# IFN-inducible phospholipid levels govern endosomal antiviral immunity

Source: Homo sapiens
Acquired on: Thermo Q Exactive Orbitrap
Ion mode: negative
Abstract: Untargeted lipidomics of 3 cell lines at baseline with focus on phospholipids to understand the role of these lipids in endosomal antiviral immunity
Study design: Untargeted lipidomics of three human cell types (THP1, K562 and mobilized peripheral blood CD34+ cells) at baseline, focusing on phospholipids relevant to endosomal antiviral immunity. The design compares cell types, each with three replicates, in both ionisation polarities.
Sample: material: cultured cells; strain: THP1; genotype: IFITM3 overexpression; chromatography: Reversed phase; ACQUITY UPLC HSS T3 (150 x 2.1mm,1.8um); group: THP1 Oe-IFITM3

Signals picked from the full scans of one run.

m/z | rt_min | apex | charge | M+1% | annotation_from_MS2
216.854 | 0.87 | 1.3e5 | - | - |
579.029 | 0.88 | 3.9e5 | 1 | 17 | C15H21N2O18P2-
320.064 | 0.88 | 2.8e5 | - | - |
419.989 | 0.88 | 2.0e5 | - | - |
667.067 | 0.88 | 1.7e5 | 1 | 44 |
628.059 | 0.88 | 1.5e5 | - | - |
587.032 | 0.88 | 1.3e5 | - | - |
606.077 | 0.91 | 5.5e6 | 1 | 20 |
565.050 | 0.91 | 4.6e6 | 1 | 17 | Uridine diphosphate glucose, C15H24N2O17P2 [M-H]-
611.147 | 0.91 | 1.8e6 | 1 | 25 |
558.066 | 0.91 | 9.3e5 | 1 | 20 |
305.070 | 0.91 | 6.5e5 | 2 | 23 |
273.967 | 0.91 | 5.2e5 | - | - |
302.535 | 0.91 | 3.3e5 | - | - |
275.089 | 0.91 | 2.5e5 | - | - |
588.077 | 0.91 | 1.3e5 | - | - |
318.513 | 0.91 | 1.2e5 | 2 | 21 |
362.938 | 0.91 | 1.2e5 | 2 | 63 |
403.557 | 0.91 | 9.6e4 | - | - |
382.552 | 0.91 | 9.6e4 | 2 | 26 |
563.070 | 0.91 | 9.4e4 | - | - |
210.029 | 0.93 | 2.7e5 | - | - |
562.908 | 0.93 | 1.3e5 | - | - |
561.910 | 0.93 | 1.2e5 | - | - |
621.932 | 0.93 | 1.0e5 | - | - |
280.451 | 0.93 | 1.0e5 | - | - |
622.930 | 0.93 | 9.1e4 | - | - |
445.054 | 0.95 | 7.1e5 | - | - |
319.045 | 0.95 | 1.4e5 | - | - |
630.114 | 0.95 | 1.0e5 | - | - |
426.024 | 0.97 | 4.9e6 | 1 | 11 |
402.996 | 0.97 | 3.1e6 | 1 | 10 |
505.990 | 0.97 | 1.7e6 | 1 | 14 |
259.023 | 0.97 | 1.3e6 | 1 | 13 |
482.963 | 0.97 | 8.3e5 | 1 | 10 |
402.012 | 0.97 | 7.9e5 | 1 | 9 |
442.018 | 0.97 | 5.2e5 | 1 | 17 |
333.060 | 0.97 | 4.9e5 | 1 | 11 |
173.009 | 0.97 | 4.4e5 | - | - |
425.082 | 0.97 | 3.9e5 | 1 | 9 |
